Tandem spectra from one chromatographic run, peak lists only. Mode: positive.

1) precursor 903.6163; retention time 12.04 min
|ProductMz|Abund|
|:-:|:-:|
|226.9495|100|
|294.9325|17|
|362.9244|26|
|430.9152|31|
|538.2601|17|
|555.2171|12|
|566.8763|24|
|581.2767|15|
|634.8889|17|
|770.8746|22|
|772.8435|12|
|787.8296|13|
|901.6491|15|
|901.7130|18|

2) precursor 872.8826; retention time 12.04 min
|ProductMz|Abund|
|:-:|:-:|
|158.9621|41|
|226.9505|100|
|290.9175|21|
|297.0736|21|
|362.9217|37|
|430.9160|30|
|511.3120|21|
|559.1780|20|
|566.8854|33|
|591.4600|21|
|618.3960|21|
|634.8934|21|
|702.8670|28|
|804.8315|30|

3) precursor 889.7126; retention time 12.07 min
|ProductMz|Abund|
|:-:|:-:|
|226.9495|19|
|531.2368|24|
|532.2332|10|
|541.2169|10|
|548.2454|17|
|549.2480|25|
|559.2261|11|
|591.2580|65|
|592.2576|33|
|608.2665|22|
|609.2712|19|
|610.2640|20|
|887.5662|59|
|887.6509|100|

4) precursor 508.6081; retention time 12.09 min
|ProductMz|Abund|
|:-:|:-:|
|158.9651|60|
|164.9193|57|
|254.2778|48|
|256.3016|49|
|265.9904|42|
|271.2584|48|
|284.3004|43|
|310.1801|54|
|371.1701|52|
|389.0907|46|
|389.1692|49|
|466.4922|44|
|471.9405|45|
|506.5550|100|

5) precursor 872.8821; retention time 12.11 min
|ProductMz|Abund|
|:-:|:-:|
|193.1140|11|
|226.9508|100|
|294.9320|14|
|311.9256|10|
|320.8607|10|
|362.9250|18|
|430.9127|18|
|488.8141|11|
|494.5512|10|
|566.8863|18|
|618.3840|11|
|634.8715|14|
|702.8512|13|
|817.7756|11|

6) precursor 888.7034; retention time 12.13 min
|ProductMz|Abund|
|:-:|:-:|
|226.9516|14|
|503.2492|18|
|531.2378|41|
|549.2529|48|
|559.2344|20|
|591.2650|100|
|592.2667|43|
|593.2636|14|
|609.2624|53|
|610.2651|23|
|632.3848|50|
|633.3950|25|
|775.5343|24|
|870.5591|15|

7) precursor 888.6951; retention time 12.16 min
|ProductMz|Abund|
|:-:|:-:|
|226.9481|24|
|531.2374|20|
|549.2418|18|
|550.2544|15|
|559.2249|23|
|560.2303|16|
|591.2590|77|
|592.2606|35|
|609.2674|38|
|610.2703|43|
|632.3817|100|
|633.3904|43|
|634.3867|20|
|775.5253|27|

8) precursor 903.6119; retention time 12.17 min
|ProductMz|Abund|
|:-:|:-:|
|74.0535|10|
|158.9620|15|
|226.9507|100|
|361.1833|10|
|362.9247|31|
|430.9159|24|
|498.8929|28|
|566.8758|19|
|631.2374|23|
|634.8822|16|
|635.8745|12|
|703.8532|10|
|770.8494|13|
|772.8098|10|

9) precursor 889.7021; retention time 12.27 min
|ProductMz|Abund|
|:-:|:-:|
|226.9521|34|
|531.2444|49|
|532.2476|15|
|549.2512|18|
|560.2470|15|
|591.2584|83|
|592.2641|41|
|609.2731|47|
|610.2798|21|
|664.4274|23|
|775.5381|21|
|776.5480|20|
|887.5724|100|
|887.6589|98|

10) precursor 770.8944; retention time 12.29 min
|ProductMz|Abund|
|:-:|:-:|
|158.9646|40|
|226.9512|100|
|227.9569|13|
|294.9414|9|
|362.9245|24|
|407.0409|8|
|430.9144|31|
|494.0180|9|
|498.9029|38|
|566.8870|21|
|567.8973|15|
|599.5865|8|
|634.8740|13|
|702.8606|17|

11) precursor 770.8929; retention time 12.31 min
|ProductMz|Abund|
|:-:|:-:|
|158.9644|13|
|195.0010|13|
|226.9499|100|
|227.9489|11|
|294.9393|9|
|362.9261|18|
|430.9136|22|
|432.9042|9|
|498.9022|30|
|499.9113|10|
|566.8873|20|
|567.8808|13|
|634.8685|28|
|702.8655|13|

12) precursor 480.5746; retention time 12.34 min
|ProductMz|Abund|
|:-:|:-:|
|228.2284|49|
|256.2595|100|
|268.2981|74|
|283.3026|69|
|353.8952|77|
|354.3708|64|
|411.0536|56|
|413.2633|94|
|425.1209|51|
|429.7500|60|
|477.2939|53|
|477.5239|54|
|478.4178|46|
|478.4985|57|

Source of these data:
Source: Cyanobacteria
Acquired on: maXis
Preparation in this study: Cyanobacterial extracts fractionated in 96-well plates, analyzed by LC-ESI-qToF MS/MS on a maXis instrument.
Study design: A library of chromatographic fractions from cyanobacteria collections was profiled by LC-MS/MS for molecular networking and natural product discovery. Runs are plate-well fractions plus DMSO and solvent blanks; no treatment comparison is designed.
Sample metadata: method: LC-ESI-qToF MS/MS, maXis
Project: Cyanobacteria
